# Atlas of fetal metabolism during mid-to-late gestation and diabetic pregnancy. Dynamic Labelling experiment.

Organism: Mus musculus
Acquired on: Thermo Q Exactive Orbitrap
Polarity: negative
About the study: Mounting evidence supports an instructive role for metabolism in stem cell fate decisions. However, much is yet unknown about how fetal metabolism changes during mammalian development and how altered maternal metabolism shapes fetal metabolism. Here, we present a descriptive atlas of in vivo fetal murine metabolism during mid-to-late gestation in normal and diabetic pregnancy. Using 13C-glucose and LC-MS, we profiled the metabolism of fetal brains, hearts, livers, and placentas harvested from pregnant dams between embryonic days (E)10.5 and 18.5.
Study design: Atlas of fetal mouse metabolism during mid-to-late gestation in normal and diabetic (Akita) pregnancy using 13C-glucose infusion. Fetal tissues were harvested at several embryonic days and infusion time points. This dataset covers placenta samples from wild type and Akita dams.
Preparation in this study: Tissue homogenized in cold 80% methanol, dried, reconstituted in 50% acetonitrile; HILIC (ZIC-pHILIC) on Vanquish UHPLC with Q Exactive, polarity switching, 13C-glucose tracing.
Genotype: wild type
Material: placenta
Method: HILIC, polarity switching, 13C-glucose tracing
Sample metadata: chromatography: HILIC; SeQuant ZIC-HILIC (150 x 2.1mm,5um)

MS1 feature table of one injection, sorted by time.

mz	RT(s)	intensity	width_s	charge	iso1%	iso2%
173.0918	359	1.6e6	16	1	7	-
94.9792	359	1.5e6	46	-	-	-
169.0968	362	9.5e5	18	1	8	-
141.0655	362	4.0e5	13	-	-	-
116.9581	365	1.7e6	22	-	-	-
87.0073	365	3.7e5	12	-	-	-
71.0124	365	3.2e5	13	-	-	-
146.0808	369	1.4e6	15	1	6	-
141.0154	369	1.2e6	18	1	3	-
225.0368	369	9.8e5	15	1	8	-
181.0469	369	3.9e5	15	1	7	-
97.0256	369	3.6e5	18	-	-	-
185.0054	369	3.5e5	18	-	-	-
423.2333	369	3.0e5	12	1	17	-
102.0546	369	2.8e5	18	-	-	-
203.1025	369	2.6e5	15	-	-	-
130.0495	369	2.6e5	24	-	-	-
144.9740	369	1.8e5	15	-	-	-
195.0497	371	5.3e7	15	1	9	2
101.0230	371	1.8e7	15	1	4	1
308.0977	371	1.1e7	12	1	12	2
222.0972	371	6.7e6	15	1	8	1
262.1287	371	4.4e6	15	1	12	-
73.0281	371	1.6e6	15	1	3	-
200.9794	371	1.3e6	15	1	6	6
156.9894	371	1.2e6	18	1	4	8
241.0109	371	1.2e6	15	1	9	7
160.0964	371	1.1e6	18	1	6	-
198.0598	371	1.1e6	15	1	20	18
201.0698	371	1.1e6	15	-	-	-
177.0391	371	9.4e5	15	1	9	-
220.1179	371	9.0e5	15	1	9	-
290.0873	371	7.4e5	15	1	13	-
544.3066	371	7.1e5	15	1	25	-
542.3273	371	7.0e5	12	1	24	-
83.0124	371	6.4e5	21	-	-	-
180.0055	371	5.6e5	15	1	9	8
469.2020	371	3.9e5	12	-	-	-
260.1494	371	3.8e5	12	-	-	-
572.0778	371	3.5e5	12	-	-	-
170.0444	371	3.5e5	15	-	-	-
346.0532	371	3.4e5	12	-	-	-
199.0000	371	3.3e5	18	-	-	-
197.0209	371	3.0e5	15	-	-	-
233.0057	371	2.6e5	12	-	-	-
183.0261	371	2.6e5	15	-	-	-
360.1053	371	2.5e5	12	-	-	-
381.2228	371	2.1e5	12	-	-	-
206.1022	371	2.0e5	15	-	-	-
204.0866	371	1.9e5	15	-	-	-
421.2541	371	1.9e5	9	-	-	-
223.0576	371	1.9e5	15	-	-	-
139.0361	371	1.8e5	15	-	-	-
134.0458	371	1.8e5	15	-	-	-
118.0495	374	1.8e7	14	1	4	1
158.1172	374	8.7e6	21	1	7	-
99.0437	374	2.2e6	18	1	5	-
116.9581	374	2.0e6	15	-	-	-
128.0701	374	6.1e5	18	-	-	-
279.1551	374	4.3e5	9	-	-	-
144.1015	374	4.1e5	18	-	-	-
72.0077	374	4.1e5	14	-	-	-
79.9553	374	3.7e5	12	-	-	-
298.1133	374	3.5e5	12	-	-	-
292.0665	374	3.4e5	15	-	-	-
272.0879	374	2.6e5	14	-	-	-
211.0001	374	2.0e5	12	-	-	-
285.1116	377	4.2e6	12	1	9	-
263.9941	377	1.5e6	12	-	-	-
331.0706	377	1.1e6	14	1	11	-
165.0389	377	1.0e6	18	-	-	-
248.0200	377	8.4e5	12	-	-	-
74.0233	377	6.2e5	14	-	-	-
281.0205	377	5.1e5	12	-	-	-
433.1117	377	4.9e5	12	-	-	-
288.1191	377	3.4e5	12	-	-	-
283.1324	377	3.0e5	9	-	-	-
265.0468	377	2.9e5	9	-	-	-
246.0407	377	2.1e5	15	-	-	-
124.0058	380	3.8e8	12	1	0	5
410.1258	380	3.5e6	12	-	-	-
408.1465	380	3.5e6	12	-	-	-
79.9555	380	3.4e6	12	-	-	-
125.0053	380	2.5e6	15	-	-	-
223.9624	380	1.1e6	15	-	-	-
106.9794	380	7.9e5	15	-	-	-
335.0941	380	5.0e5	15	1	9	-
448.0820	380	3.0e5	9	-	-	-
262.0149	380	2.1e5	12	-	-	-
286.9770	383	1.7e7	15	1	4	12
125.0092	383	8.2e6	15	-	-	-
249.0210	383	6.6e6	9	-	-	-
271.0031	383	6.5e6	15	-	-	-
124.0103	383	3.0e6	12	1	7	72
124.0090	383	3.0e6	15	1	7	73
179.9724	383	2.6e6	15	1	3	5
124.0113	383	1.9e6	15	1	11	-
125.0029	383	1.1e6	12	-	-	-
163.9984	383	1.0e6	15	-	-	-
124.0128	383	7.3e5	15	-	-	-
272.9990	383	6.0e5	15	-	-	-
433.9729	383	4.9e5	12	-	-	-
202.9885	383	4.7e5	15	-	-	-
123.9904	383	4.6e5	12	-	-	-
342.9430	383	3.9e5	12	-	-	-
326.9694	383	3.1e5	12	-	-	-
316.0334	383	2.6e5	12	-	-	-
408.9147	383	2.5e5	12	-	-	-
424.8885	383	2.2e5	12	-	-	-
228.0630	383	1.8e5	9	-	-	-
157.0352	386	8.1e5	16	-	-	-
320.0061	386	5.6e5	12	-	-	-
261.9187	386	5.3e5	15	-	-	-
317.8848	386	2.8e5	12	-	-	-
301.9109	386	2.3e5	12	-	-	-
304.0323	386	2.0e5	12	-	-	-
245.9445	386	1.9e5	18	-	-	-
181.0704	389	9.9e5	16	1	15	7
97.0029	389	6.0e5	13	-	-	-
194.9913	389	2.6e5	13	-	-	-
399.8301	389	2.4e5	13	-	-	-
294.0278	389	2.2e5	13	-	-	-
187.0905	389	2.0e5	16	-	-	-
383.8563	389	1.9e5	13	-	-	-
154.0607	392	6.8e6	13	1	5	-
192.0168	392	7.7e5	16	1	6	8
175.0234	396	3.6e7	13	1	7	1
115.0022	396	3.9e6	13	1	4	-
174.0157	396	1.3e6	13	-	-	-
87.0073	396	4.8e5	20	-	-	-
204.9120	399	3.3e5	39	-	-	-
156.9506	399	2.2e5	89	-	-	-
414.7644	399	1.8e5	35	-	-	-
346.0546	402	2.5e7	13	1	12	4
195.0497	402	6.9e6	16	1	7	-
384.0104	402	3.6e6	13	1	13	6
220.8861	402	2.7e6	73	1	3	-
95.9843	402	1.8e6	79	-	-	-
138.9400	402	1.0e6	83	-	-	-
421.9662	402	7.9e5	13	1	12	12
276.8527	402	6.8e5	66	-	-	-
134.0455	402	6.3e5	13	-	-	-
349.0645	402	6.3e5	13	1	33	-
368.0363	402	5.7e5	13	-	-	-
358.7981	402	4.2e5	70	-	-	-
233.0058	402	3.8e5	13	-	-	-
459.9219	402	2.9e5	13	-	-	-
182.9300	402	2.8e5	83	-	-	-
405.9920	402	2.6e5	13	-	-	-
351.0712	402	2.1e5	13	-	-	-
260.8788	402	1.9e5	39	-	-	-
139.9741	406	2.2e6	76	1	3	7
88.0388	406	9.6e5	13	-	-	-
169.0006	406	6.0e5	13	-	-	-
113.0342	406	4.9e5	16	-	-	-
114.0182	406	2.4e5	16	-	-	-
224.9673	406	1.9e5	13	-	-	-
145.0604	409	1.8e7	25	1	18	16
183.0164	409	4.9e6	19	1	15	14
130.0495	409	2.3e6	16	1	5	4
127.0499	409	2.1e6	25	1	15	15
148.0704	409	8.1e5	25	-	-	-
238.9830	409	6.9e5	19	1	18	18
167.0423	409	6.7e5	16	1	15	16
320.9288	409	6.1e5	19	1	20	16
118.9562	409	4.4e5	79	-	-	-
304.9550	409	2.5e5	16	-	-	-
125.0342	409	2.2e5	25	-	-	-
172.9246	409	2.0e5	66	-	-	-
109.0393	409	2.0e5	28	-	-	-
223.0090	409	1.8e5	16	-	-	-
376.8947	409	1.8e5	22	-	-	-
324.0925	412	1.3e7	13	1	12	2
662.0996	412	2.2e6	16	1	28	13
540.0517	412	2.2e6	16	1	23	11
362.0482	412	2.1e6	13	1	12	-
286.0593	412	1.9e6	13	1	21	11
116.0338	412	1.5e6	13	-	-	-
91.0490	412	8.6e5	19	-	-	-
578.0075	412	7.8e5	16	1	22	13
236.0765	412	6.9e5	13	-	-	-
242.0061	412	6.2e5	13	-	-	-
166.0165	412	5.0e5	13	-	-	-
292.0794	412	4.5e5	13	-	-	-
89.0423	412	3.8e5	28	-	-	-
222.8842	412	3.7e5	70	-	-	-
186.0394	412	3.0e5	13	-	-	-
279.9622	412	2.6e5	13	-	-	-
90.0457	412	2.5e5	19	-	-	-
121.0392	412	2.1e5	28	-	-	-
306.0822	412	2.1e5	13	-	-	-
665.1093	412	2.0e5	16	1	43	38
756.0215	412	1.9e5	16	1	26	-
346.0733	412	1.9e5	19	-	-	-
236.8602	415	8.1e6	57	1	3	20
198.9040	415	2.0e6	63	1	3	14
154.9140	415	1.9e6	66	-	-	-
108.0110	415	1.8e6	22	-	-	-
160.9480	415	1.4e6	79	-	-	-
292.8268	415	1.3e6	54	1	2	30
374.7719	415	6.1e5	54	-	-	-
336.8163	415	3.9e5	54	-	-	-
216.9146	415	3.3e5	66	-	-	-
301.8269	415	3.1e5	54	-	-	-
177.9301	415	2.5e5	63	-	-	-
156.9121	415	2.5e5	66	-	-	-
430.7380	415	2.3e5	32	-	-	-
376.7698	415	2.1e5	35	-	-	-
116.9581	418	6.9e6	79	-	-	-
72.9683	418	1.3e6	79	-	-	-
306.0752	418	5.0e5	15	-	-	-
188.0551	418	4.2e5	15	-	-	-
161.0441	418	3.0e5	44	1	17	-
288.0749	418	3.0e5	25	1	24	-
325.1240	421	3.8e5	25	-	-	-
146.0444	425	2.1e7	12	-	-	-
184.0004	425	7.8e6	12	1	21	17
128.0339	425	5.3e6	12	-	-	-
147.0478	425	4.5e6	12	-	-	-
148.0511	425	3.9e6	12	-	-	-
102.0546	425	3.0e6	12	-	-	-
129.0372	425	1.0e6	12	-	-	-
149.0544	425	9.3e5	12	-	-	-
239.9671	425	9.2e5	12	1	23	18
168.0263	425	8.6e5	12	1	20	17
130.0406	425	8.4e5	12	-	-	-
103.0580	425	8.3e5	12	-	-	-
321.9128	425	6.7e5	12	1	21	18
104.0613	425	2.9e5	12	-	-	-
246.9172	425	2.9e5	21	-	-	-
150.0579	425	2.7e5	12	-	-	-
223.9927	425	2.6e5	12	-	-	-
441.1030	425	2.1e5	12	-	-	-
305.9389	425	2.0e5	12	-	-	-
171.0050	428	1.2e7	15	1	3	-
256.0946	428	2.8e6	15	1	7	-
197.0208	428	2.3e6	15	1	6	-
318.0948	428	2.3e6	15	1	11	2
208.9611	428	1.8e6	18	1	3	6
387.1637	428	6.7e5	12	-	-	-
242.0788	428	5.7e5	15	-	-	-
226.0474	428	4.4e5	18	-	-	-
152.9944	428	4.0e5	18	-	-	-
315.0702	428	3.4e5	12	-	-	-
190.9504	428	3.0e5	18	-	-	-
353.0256	428	2.6e5	12	-	-	-
192.9871	428	2.6e5	18	-	-	-
234.9768	428	2.6e5	18	-	-	-
340.0304	428	2.1e5	12	-	-	-
270.9619	428	1.8e5	18	-	-	-
125.0165	431	8.6e6	15	1	5	4
88.0389	431	6.9e6	25	-	-	-
168.0168	431	4.6e6	15	1	4	7
130.0607	431	3.1e6	15	1	4	-
98.0056	431	2.5e6	15	1	4	5
206.9624	431	9.8e5	15	1	6	-
228.0801	431	9.7e5	15	1	10	-
223.9834	431	8.6e5	15	-	-	-
367.1034	431	8.4e5	21	-	-	-
305.9292	431	8.0e5	15	-	-	-
152.0427	431	5.7e5	15	-	-	-
179.0547	431	5.3e5	38	1	20	16
124.0086	431	5.1e5	15	-	-	-
224.9730	431	5.0e5	15	-	-	-
113.0230	431	4.8e5	34	-	-	-
299.0867	431	4.4e5	15	-	-	-
373.1237	431	4.4e5	21	1	23	21
368.1064	431	3.6e5	21	-	-	-
169.0062	431	3.2e5	15	-	-	-
267.9735	431	3.1e5	15	-	-	-
112.0502	431	3.0e5	22	-	-	-
310.1246	431	2.9e5	15	-	-	-
230.0173	431	2.9e5	15	1	12	-
262.9292	431	2.6e5	15	-	-	-
289.9554	431	2.6e5	15	-	-	-
369.1097	431	2.5e5	21	-	-	-
366.1074	431	2.4e5	21	-	-	-
71.0124	431	2.3e5	38	-	-	-
370.1134	431	2.2e5	21	1	40	-
267.0714	431	2.1e5	15	-	-	-
208.0094	431	1.9e5	15	-	-	-
87.0073	434	4.5e5	41	-	-	-
284.0978	434	2.8e5	22	1	26	-
215.0316	434	1.8e5	15	-	-	-
104.0339	437	2.2e6	28	1	5	-
110.9838	437	1.7e6	15	-	-	-
78.9576	437	1.6e6	18	-	-	-
191.0184	437	5.9e5	41	-	-	-
148.9397	437	2.6e5	12	-	-	-
286.8524	437	1.9e5	12	-	-	-
188.1028	437	1.8e5	18	-	-	-
160.0601	440	5.3e5	15	-	-	-
225.9514	440	4.2e5	15	1	19	14
307.8973	440	2.7e5	12	1	21	-
198.0161	440	2.0e5	12	-	-	-
132.0288	443	7.0e6	12	-	-	-
169.9848	443	2.4e6	15	1	19	12
133.0321	443	1.5e6	12	1	18	17
115.0022	443	3.8e5	12	-	-	-
154.0107	443	3.4e5	12	-	-	-
114.0182	443	2.2e5	16	-	-	-
272.0533	443	1.9e5	22	-	-	-
214.0474	446	6.7e6	22	1	6	1
174.0394	446	2.8e6	13	1	7	2
252.0035	446	8.5e5	22	1	6	6
130.0495	446	2.9e5	16	-	-	-
225.0981	446	2.2e5	19	-	-	-
211.9955	446	2.2e5	13	-	-	-
273.0373	449	4.2e6	26	1	7	1
310.9930	449	5.4e5	16	1	6	6
96.9682	452	2.6e6	29	-	-	-
182.0575	452	1.6e6	29	1	5	-
244.0581	452	4.0e5	29	1	7	-
74.0233	452	3.9e5	19	-	-	-
122.9838	452	3.1e5	29	-	-	-
134.9241	452	2.2e5	28	-	-	-
275.9801	452	2.0e5	25	-	-	-
300.0480	456	1.3e6	23	1	8	2
112.0390	456	3.6e5	16	1	15	6
334.1245	459	7.5e5	23	1	12	-
236.0765	462	2.8e5	19	-	-	-
171.0051	465	1.2e6	23	1	8	4
131.0812	465	1.2e6	16	1	9	5
174.0871	465	5.2e5	16	1	19	-
274.1037	465	2.1e5	23	1	21	19
166.0280	469	2.1e6	13	1	3	-
558.0623	469	2.9e5	20	1	23	10
487.0984	472	1.3e6	17	1	15	4
428.0250	472	1.2e6	17	-	-	-
280.1029	472	2.2e5	16	-	-	-
429.0566	472	2.1e5	20	1	15	-
323.0275	475	1.8e6	24	1	13	5
94.9792	475	1.7e6	140	-	-	-
117.0179	475	1.1e6	13	-	-	-
78.9576	475	6.3e5	10	-	-	-
116.0451	475	3.0e5	13	-	-	-
118.0212	475	2.3e5	13	-	-	-
210.0274	478	1.1e6	21	1	4	-
247.9835	478	2.6e5	17	-	-	-
232.0094	478	2.3e5	21	-	-	-
120.9794	478	2.1e5	21	-	-	-
193.0341	482	7.8e5	27	1	10	3
644.0281	482	3.6e5	17	1	26	16
606.0723	485	5.9e6	24	1	27	14
147.0285	485	2.6e6	14	1	13	9
302.5326	485	2.0e6	20	2	26	-
129.0179	485	1.2e6	27	1	11	8
612.0921	485	3.3e5	20	1	26	17
628.0541	485	3.0e5	20	1	28	14
111.0186	485	2.9e5	20	-	-	-
494.0453	485	2.4e5	20	1	17	11
563.0662	485	2.1e5	24	1	28	14
290.0873	485	1.9e5	20	-	-	-
613.1377	489	1.3e6	20	1	26	9
243.0265	489	3.6e5	20	1	7	-
233.0768	489	2.3e5	20	-	-	-
177.9663	492	3.4e5	20	-	-	-
482.1262	492	2.6e5	13	1	18	-
140.0103	495	2.2e7	20	1	2	1
426.0208	495	7.8e6	17	1	13	-
281.0300	495	1.1e6	13	-	-	-
303.0119	495	9.2e5	13	-	-	-
346.0545	495	6.6e5	17	1	13	-
134.0458	495	6.0e5	23	1	6	-
161.9923	495	5.6e5	20	-	-	-
318.9857	495	3.7e5	16	-	-	-
448.0026	495	2.8e5	17	-	-	-
203.0661	495	2.6e5	13	-	-	-
219.0611	495	2.1e5	16	-	-	-
180.0030	495	1.9e5	20	-	-	-
351.0983	495	1.9e5	20	-	-	-
78.9576	499	5.9e6	27	-	-	-
96.9682	499	5.0e6	10	-	-	-
333.0582	499	2.3e6	17	1	10	2
145.0128	499	2.8e5	27	-	-	-
429.0305	499	2.6e5	17	1	30	-
314.0179	499	2.4e5	23	1	10	-
219.9770	499	2.0e5	20	-	-	-
229.0108	502	1.0e6	23	1	12	7
237.9876	502	6.8e5	13	-	-	-
259.9698	502	4.8e5	17	-	-	-
347.0385	505	6.6e5	17	1	20	13
322.0435	505	6.3e5	20	1	10	-
133.0128	509	2.3e7	27	-	-	-
134.0162	509	6.1e6	27	1	3	4
135.0196	509	4.1e6	27	1	5	-
274.1401	509	9.3e5	14	1	11	-
275.0209	509	1.8e5	17	-	-	-
96.9682	512	1.2e7	24	-	-	-
194.9453	512	1.1e6	17	-	-	-
176.9346	512	1.0e6	17	-	-	-
216.9273	512	6.3e5	20	-	-	-
122.9054	512	4.1e5	24	-	-	-
314.9045	512	3.3e5	17	-	-	-
118.9501	512	3.1e5	27	-	-	-
198.9167	512	2.8e5	24	-	-	-
336.8862	512	2.3e5	20	-	-	-
189.0504	512	2.0e5	24	1	10	-
292.9226	512	2.0e5	14	-	-	-
259.0216	516	1.8e6	27	1	21	13
